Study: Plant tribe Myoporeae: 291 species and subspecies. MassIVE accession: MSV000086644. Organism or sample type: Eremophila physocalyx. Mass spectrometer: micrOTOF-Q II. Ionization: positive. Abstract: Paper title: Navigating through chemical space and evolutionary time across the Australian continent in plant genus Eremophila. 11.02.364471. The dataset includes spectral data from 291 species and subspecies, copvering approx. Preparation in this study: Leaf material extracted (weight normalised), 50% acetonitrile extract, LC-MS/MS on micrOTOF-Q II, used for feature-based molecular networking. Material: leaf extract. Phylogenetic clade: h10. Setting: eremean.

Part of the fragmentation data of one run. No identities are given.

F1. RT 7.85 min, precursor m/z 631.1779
[79.055 6]  [81.070 21]  [93.069 6]  [97.027 7]  [139.119 5]  [149.096 100]  [150.096 8]  [167.107 54]  [168.110 8]  [293.136 29]  [303.049 72]  [304.053 15]  [311.149 28]  [312.147 9]  [329.158 28]  [330.156 10]  [331.148 8]

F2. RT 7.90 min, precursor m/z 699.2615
[169.122 13]  [207.063 100]  [208.068 13]  [351.104 4]  [369.114 18]

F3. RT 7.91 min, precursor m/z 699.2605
[169.123 15]  [207.065 100]  [208.069 13]  [351.110 4]  [369.120 17]  [370.131 6]

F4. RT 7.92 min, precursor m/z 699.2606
[169.122 14]  [207.065 100]  [208.070 11]  [369.115 19]  [370.129 6]

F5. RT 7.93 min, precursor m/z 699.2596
[169.121 12]  [207.065 100]  [208.068 11]  [369.120 16]  [370.119 4]

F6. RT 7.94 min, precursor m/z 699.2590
[169.123 12]  [207.065 100]  [208.070 11]  [369.117 18]

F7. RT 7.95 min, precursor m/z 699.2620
[169.125 8]  [207.065 100]  [208.069 11]  [369.117 13]

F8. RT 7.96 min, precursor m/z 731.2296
[251.129 8]  [355.084 10]  [379.079 7]  [409.093 17]  [427.099 100]  [428.132 16]  [440.087 8]  [445.104 28]  [446.140 7]  [623.214 9]  [629.208 14]  [641.224 10]  [642.235 8]  [659.219 19]  [659.351 8]  [677.227 25]  [678.207 19]  [695.233 35]  [696.222 15]  [713.241 49]  [714.236 27]  [715.263 7]

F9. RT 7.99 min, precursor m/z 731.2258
[149.096 22]  [355.080 7]  [409.087 26]  [427.103 100]  [428.105 26]  [429.105 7]  [445.113 23]  [446.117 8]  [575.185 8]  [593.200 6]  [605.208 8]  [623.215 8]  [629.212 11]  [641.220 11]  [659.213 23]  [660.217 7]  [677.210 35]  [678.235 11]  [695.239 38]  [696.234 18]  [713.244 57]  [714.242 22]

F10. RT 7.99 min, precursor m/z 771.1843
[91.050 6]  [207.065 100]  [208.065 12]  [355.079 8]  [409.085 23]  [409.137 14]  [427.099 68]  [428.098 19]  [429.096 6]  [445.112 31]  [511.124 7]  [512.140 5]  [529.132 6]  [660.955 6]  [681.200 10]  [717.155 12]  [735.195 15]  [736.198 13]  [753.201 27]  [754.202 14]

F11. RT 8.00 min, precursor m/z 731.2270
[149.097 20]  [355.081 7]  [391.081 6]  [409.089 27]  [427.104 100]  [428.104 27]  [429.116 6]  [445.115 23]  [446.120 6]  [575.192 11]  [623.211 7]  [629.202 6]  [641.220 8]  [659.211 14]  [660.207 9]  [677.220 25]  [678.232 9]  [695.228 36]  [696.231 17]  [713.241 49]  [714.252 22]  [715.253 6]

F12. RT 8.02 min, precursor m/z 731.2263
[149.096 14]  [355.079 7]  [409.089 22]  [410.106 6]  [427.101 100]  [428.107 24]  [445.112 21]  [446.129 6]  [575.200 7]  [623.202 8]  [624.216 7]  [629.203 9]  [641.203 6]  [659.208 25]  [660.204 8]  [677.224 19]  [678.234 11]  [695.229 42]  [696.224 13]  [697.225 6]  [713.242 52]  [714.245 20]

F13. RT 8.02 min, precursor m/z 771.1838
[175.035 9]  [207.065 100]  [208.066 13]  [379.076 6]  [391.140 8]  [409.086 31]  [427.104 66]  [428.111 26]  [445.113 20]  [446.117 14]  [475.098 8]  [511.121 9]  [633.159 8]  [663.170 7]  [681.174 11]  [717.175 12]  [735.198 14]  [736.213 8]  [753.199 26]  [753.372 6]  [754.212 12]  [771.194 34]

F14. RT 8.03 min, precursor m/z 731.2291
[149.099 14]  [355.088 8]  [379.084 6]  [409.092 20]  [410.092 9]  [427.102 100]  [428.107 25]  [445.108 25]  [446.116 7]  [575.197 6]  [623.200 7]  [629.196 13]  [641.215 8]  [659.217 22]  [660.219 11]  [677.216 30]  [677.303 10]  [678.223 11]  [695.228 34]  [696.228 20]  [713.242 62]  [714.242 22]

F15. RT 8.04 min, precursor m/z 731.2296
[149.096 12]  [379.078 6]  [409.093 18]  [410.102 8]  [427.101 100]  [428.105 29]  [445.111 24]  [446.111 7]  [575.187 10]  [623.212 8]  [629.205 10]  [641.234 10]  [647.205 7]  [659.206 23]  [660.224 10]  [677.219 24]  [678.218 7]  [695.224 39]  [696.225 20]  [713.235 50]  [714.238 23]  [715.259 6]

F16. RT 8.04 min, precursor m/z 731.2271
[149.096 14]  [379.094 7]  [409.088 20]  [427.101 100]  [428.107 25]  [445.109 24]  [446.106 9]  [575.195 7]  [605.193 7]  [623.206 9]  [629.205 6]  [641.217 9]  [647.214 6]  [659.204 27]  [660.203 7]  [677.221 26]  [678.221 10]  [695.229 44]  [696.228 17]  [697.225 7]  [713.242 52]  [714.242 21]

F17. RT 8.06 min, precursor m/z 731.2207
[149.097 26]  [355.079 10]  [409.087 25]  [410.099 11]  [427.098 100]  [428.097 22]  [445.117 30]  [447.113 8]  [575.186 8]  [623.224 12]  [629.202 13]  [641.219 11]  [659.205 20]  [660.192 9]  [660.278 9]  [677.223 29]  [678.213 8]  [695.238 37]  [696.236 20]  [713.241 52]  [714.236 33]  [715.247 8]

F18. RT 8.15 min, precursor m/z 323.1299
[93.070 65]  [105.069 16]  [107.086 18]  [119.085 14]  [120.090 12]  [121.101 100]  [123.044 31]  [131.087 12]  [143.086 19]  [145.100 13]  [147.083 17]  [157.101 22]  [165.055 14]  [171.117 41]  [175.076 13]  [181.103 18]  [183.064 42]  [185.092 12]  [189.124 19]  [199.110 32]  [217.123 25]  [227.107 25]

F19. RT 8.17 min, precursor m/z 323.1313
[93.069 69]  [95.048 28]  [107.086 24]  [119.083 26]  [121.102 100]  [122.104 27]  [123.043 56]  [143.084 39]  [145.104 21]  [157.100 31]  [165.054 35]  [171.116 64]  [175.080 22]  [175.109 18]  [181.106 18]  [183.065 77]  [185.094 19]  [189.058 21]  [189.128 20]  [199.112 52]  [217.121 38]  [245.123 22]

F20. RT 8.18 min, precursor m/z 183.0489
[53.037 5]  [65.037 10]  [67.055 100]  [77.038 24]  [79.055 9]  [83.012 5]  [91.053 14]  [95.050 63]  [97.030 8]  [105.034 25]  [109.065 15]  [119.044 6]  [123.046 19]  [137.058 5]

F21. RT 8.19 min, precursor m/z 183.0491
[56.039 5]  [65.039 15]  [66.048 6]  [67.054 100]  [68.058 6]  [69.066 5]  [77.039 35]  [79.054 10]  [81.035 5]  [81.069 7]  [83.018 8]  [91.055 16]  [95.049 93]  [96.049 7]  [103.054 6]  [105.033 28]  [109.065 12]  [119.045 6]  [123.044 44]  [124.054 6]  [125.027 11]  [137.060 6]

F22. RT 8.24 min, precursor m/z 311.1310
[67.058 4]  [69.035 17]  [77.039 7]  [79.054 25]  [80.058 7]  [81.036 11]  [81.068 5]  [85.025 15]  [93.071 59]  [94.070 5]  [97.028 16]  [107.049 10]  [107.087 4]  [111.046 14]  [119.084 5]  [121.101 57]  [127.038 7]  [131.086 6]  [149.097 100]  [150.100 12]  [167.103 19]  [168.100 5]

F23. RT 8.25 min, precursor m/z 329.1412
[79.054 9]  [81.033 6]  [81.071 13]  [85.029 9]  [93.032 8]  [93.070 26]  [97.029 10]  [111.044 7]  [121.102 23]  [127.040 5]  [131.084 5]  [149.096 100]  [150.099 12]  [167.105 12]

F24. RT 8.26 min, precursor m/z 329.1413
[69.034 6]  [79.054 7]  [81.033 6]  [81.069 21]  [85.028 11]  [93.033 6]  [93.071 22]  [97.028 11]  [109.027 4]  [111.046 11]  [121.101 30]  [127.037 9]  [149.095 100]  [150.098 11]  [167.105 8]  [293.134 5]

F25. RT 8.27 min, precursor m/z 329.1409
[69.033 6]  [79.055 9]  [81.032 9]  [81.070 22]  [85.028 6]  [93.032 9]  [93.069 21]  [95.083 5]  [97.030 9]  [99.045 4]  [107.048 4]  [109.028 6]  [111.042 10]  [121.100 30]  [125.059 4]  [127.038 5]  [149.096 100]  [150.100 12]  [167.107 12]

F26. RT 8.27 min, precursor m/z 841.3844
[149.096 27]  [167.105 15]  [168.105 4]  [275.126 7]  [275.162 6]  [293.134 27]  [311.147 100]  [312.153 18]  [329.158 35]  [330.176 13]  [347.179 6]  [435.896 6]  [459.239 9]  [477.245 6]  [549.264 4]  [585.271 5]  [586.276 6]  [604.312 4]  [621.282 27]  [622.280 8]  [639.290 17]  [640.317 5]

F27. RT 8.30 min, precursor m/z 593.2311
[175.039 7]  [175.119 8]  [177.063 8]  [207.065 100]  [208.062 14]  [369.120 22]  [416.293 6]  [536.249 6]

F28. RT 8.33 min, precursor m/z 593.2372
[175.043 6]  [177.054 12]  [207.064 100]  [208.070 10]  [209.065 5]  [351.105 6]  [369.119 9]

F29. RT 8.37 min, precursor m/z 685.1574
[175.039 5]  [207.065 100]  [208.068 13]  [317.068 16]  [351.108 13]  [369.115 20]

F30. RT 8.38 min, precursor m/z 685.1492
[207.065 100]  [208.069 20]  [317.067 14]  [369.119 12]

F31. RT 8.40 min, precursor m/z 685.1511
[207.065 100]  [208.069 14]  [317.067 12]  [351.103 5]  [369.122 14]

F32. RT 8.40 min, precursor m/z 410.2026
[86.060 8]  [98.065 5]  [121.063 8]  [121.104 6]  [164.094 6]  [175.071 4]  [178.048 7]  [178.082 5]  [183.142 5]  [192.135 4]  [196.051 5]  [206.117 9]  [207.117 4]  [229.119 4]  [234.113 45]  [235.107 6]  [252.121 100]  [253.122 14]  [268.165 4]  [290.973 5]  [314.164 6]

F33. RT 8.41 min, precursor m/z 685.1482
[175.040 5]  [207.066 100]  [208.068 15]  [317.064 21]  [351.110 7]  [369.121 13]

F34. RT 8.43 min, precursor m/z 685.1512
[175.040 4]  [207.065 100]  [208.068 13]  [317.062 15]  [351.102 5]  [369.113 14]

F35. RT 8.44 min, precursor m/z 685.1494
[207.065 100]  [208.069 12]  [317.065 15]  [369.117 11]

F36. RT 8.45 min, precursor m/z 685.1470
[207.064 100]  [208.069 11]  [317.066 13]  [351.109 6]  [369.116 12]

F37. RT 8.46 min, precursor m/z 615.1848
[79.054 5]  [81.072 21]  [93.070 9]  [121.103 8]  [145.028 5]  [149.094 100]  [150.097 15]  [167.105 66]  [168.112 11]  [287.055 82]  [288.059 20]  [289.056 7]  [293.138 26]  [293.178 9]  [311.146 27]  [329.156 29]

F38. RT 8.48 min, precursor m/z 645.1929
[81.070 31]  [93.070 7]  [119.085 11]  [121.098 10]  [145.047 5]  [145.093 7]  [149.096 84]  [150.100 8]  [167.108 69]  [280.147 6]  [293.137 14]  [294.142 7]  [311.149 35]  [313.206 5]  [317.065 100]  [318.082 20]  [319.082 6]  [329.159 25]  [330.161 5]  [331.330 5]  [593.307 7]

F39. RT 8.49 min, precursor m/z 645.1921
[81.071 28]  [121.106 8]  [127.039 4]  [139.111 7]  [149.096 100]  [150.100 12]  [167.107 79]  [168.110 8]  [293.135 26]  [311.150 24]  [312.150 14]  [317.067 99]  [318.070 20]  [329.159 45]  [330.167 7]

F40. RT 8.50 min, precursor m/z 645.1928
[81.070 27]  [93.071 4]  [121.100 11]  [149.096 91]  [150.100 8]  [167.107 76]  [168.107 8]  [293.138 21]  [294.139 5]  [311.148 24]  [312.147 5]  [317.065 100]  [318.069 15]  [329.159 30]  [330.162 4]

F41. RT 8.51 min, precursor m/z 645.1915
[81.070 28]  [121.101 8]  [139.111 5]  [149.096 100]  [150.098 7]  [167.106 66]  [168.110 6]  [293.138 13]  [294.143 4]  [311.148 31]  [312.151 4]  [317.065 96]  [318.070 15]  [329.159 32]  [330.158 5]

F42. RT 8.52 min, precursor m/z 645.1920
[81.069 25]  [121.101 10]  [139.112 6]  [149.095 100]  [150.100 8]  [167.107 72]  [168.109 6]  [293.136 19]  [311.150 25]  [312.154 6]  [317.066 100]  [318.069 15]  [329.159 26]  [330.164 4]

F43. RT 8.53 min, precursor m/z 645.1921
[81.070 33]  [121.101 10]  [139.113 6]  [149.096 100]  [150.099 7]  [167.106 69]  [168.109 8]  [293.138 16]  [311.150 24]  [312.154 5]  [317.065 97]  [318.070 15]  [329.159 29]  [330.164 5]

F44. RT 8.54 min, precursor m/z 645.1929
[81.070 33]  [121.100 9]  [139.111 7]  [149.096 89]  [150.100 9]  [167.106 72]  [168.110 6]  [293.138 14]  [311.149 24]  [317.066 100]  [318.071 18]  [329.159 28]  [330.161 5]

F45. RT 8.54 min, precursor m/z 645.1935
[81.070 26]  [121.101 11]  [139.111 6]  [149.096 94]  [150.098 8]  [167.106 65]  [168.110 8]  [293.139 18]  [311.149 26]  [317.066 100]  [318.070 14]  [329.158 30]  [330.162 6]

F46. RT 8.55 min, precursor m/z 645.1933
[81.070 30]  [121.101 9]  [139.113 4]  [149.096 84]  [150.100 8]  [167.107 63]  [168.110 7]  [293.136 16]  [311.149 23]  [317.066 100]  [318.069 14]  [329.161 27]  [330.159 5]

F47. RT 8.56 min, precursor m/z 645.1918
[81.070 32]  [93.070 4]  [121.102 10]  [139.110 5]  [149.096 95]  [150.101 9]  [167.106 76]  [168.111 6]  [293.139 16]  [311.148 24]  [312.155 5]  [317.066 100]  [318.067 16]  [329.159 31]  [330.166 5]

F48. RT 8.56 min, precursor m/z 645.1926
[81.070 31]  [121.102 9]  [139.111 6]  [149.097 85]  [150.101 7]  [167.106 70]  [168.109 8]  [293.139 17]  [311.149 21]  [312.148 4]  [317.067 100]  [318.068 16]  [329.161 26]  [330.163 4]

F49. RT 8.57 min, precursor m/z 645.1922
[81.070 32]  [121.100 11]  [139.111 5]  [149.096 97]  [150.100 10]  [167.107 75]  [168.110 8]  [293.137 19]  [311.148 26]  [312.150 6]  [317.066 100]  [318.070 18]  [329.160 30]  [330.163 6]

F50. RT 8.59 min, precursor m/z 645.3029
[79.057 4]  [81.070 34]  [121.103 8]  [139.113 7]  [149.096 100]  [150.097 7]  [167.106 72]  [168.109 10]  [293.140 19]  [311.147 23]  [312.147 4]  [317.066 95]  [318.070 17]  [329.159 33]  [330.163 6]

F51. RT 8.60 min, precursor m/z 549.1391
[71.049 10]  [83.058 5]  [85.029 6]  [109.030 10]  [127.039 21]  [145.049 7]  [209.112 5]  [215.090 30]  [317.064 100]  [318.078 14]

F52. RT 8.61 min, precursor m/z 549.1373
[71.066 5]  [85.031 8]  [127.036 11]  [145.054 5]  [145.105 6]  [167.064 4]  [177.047 4]  [215.090 21]  [225.184 4]  [249.137 7]  [317.064 100]  [318.072 13]

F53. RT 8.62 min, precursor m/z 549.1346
[71.048 8]  [109.028 8]  [127.037 14]  [145.045 6]  [215.094 19]  [317.065 100]  [318.069 16]  [372.133 5]

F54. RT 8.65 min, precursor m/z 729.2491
[207.065 100]  [208.067 9]  [219.102 19]  [220.150 4]  [325.130 7]  [355.135 4]  [369.122 12]  [385.108 5]  [425.165 5]

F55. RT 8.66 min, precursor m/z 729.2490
[207.064 100]  [208.067 14]  [219.100 21]  [369.115 30]  [370.125 8]  [425.167 5]

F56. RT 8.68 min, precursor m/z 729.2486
[207.065 100]  [208.067 13]  [219.098 14]  [369.122 19]

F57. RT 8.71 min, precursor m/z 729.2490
[131.078 4]  [175.035 4]  [207.064 100]  [208.069 10]  [219.099 24]  [327.372 5]  [369.118 21]  [425.163 8]

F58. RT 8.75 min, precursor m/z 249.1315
[77.038 8]  [79.054 15]  [83.050 7]  [91.052 14]  [93.071 85]  [94.075 6]  [95.012 100]  [96.015 8]  [103.057 5]  [105.068 18]  [107.046 7]  [107.085 7]  [109.065 8]  [117.067 6]  [119.086 13]  [121.101 95]  [122.105 17]  [123.041 8]  [133.063 6]  [135.085 7]  [145.071 5]  [147.081 9]

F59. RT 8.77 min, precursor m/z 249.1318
[67.054 9]  [77.037 6]  [79.054 22]  [81.071 5]  [83.047 5]  [91.053 15]  [93.070 68]  [95.013 100]  [95.050 12]  [105.070 22]  [106.075 4]  [107.054 6]  [119.087 15]  [121.101 94]  [122.107 11]  [147.079 5]

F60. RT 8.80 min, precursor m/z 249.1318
[69.069 5]  [77.040 4]  [79.054 15]  [81.033 6]  [81.071 8]  [91.054 16]  [93.070 77]  [95.012 100]  [95.047 12]  [95.087 6]  [105.070 20]  [107.094 5]  [109.064 6]  [119.085 14]  [121.101 91]  [122.107 10]  [123.042 5]  [168.092 4]

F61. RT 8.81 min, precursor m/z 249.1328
[67.056 4]  [77.038 6]  [79.054 12]  [81.035 4]  [81.071 10]  [83.052 4]  [91.059 9]  [93.071 70]  [94.072 7]  [95.013 100]  [95.048 17]  [95.090 8]  [105.070 16]  [109.103 4]  [117.069 5]  [119.084 18]  [121.101 74]  [122.103 4]  [133.073 4]  [139.037 7]  [143.085 6]  [147.078 5]

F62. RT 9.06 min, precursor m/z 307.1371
[83.049 54]  [91.054 13]  [95.012 100]  [96.018 8]  [99.046 22]  [107.087 8]  [119.084 31]  [120.098 7]  [123.091 5]  [145.127 6]  [147.092 15]  [151.070 8]  [161.098 5]  [165.091 33]  [167.071 10]  [211.109 8]  [211.188 5]  [229.120 5]

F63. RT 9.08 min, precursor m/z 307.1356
[83.049 56]  [91.052 5]  [95.013 100]  [96.017 5]  [99.043 26]  [119.085 31]  [120.093 4]  [133.100 6]  [147.079 14]  [165.091 32]  [167.070 8]  [193.101 4]
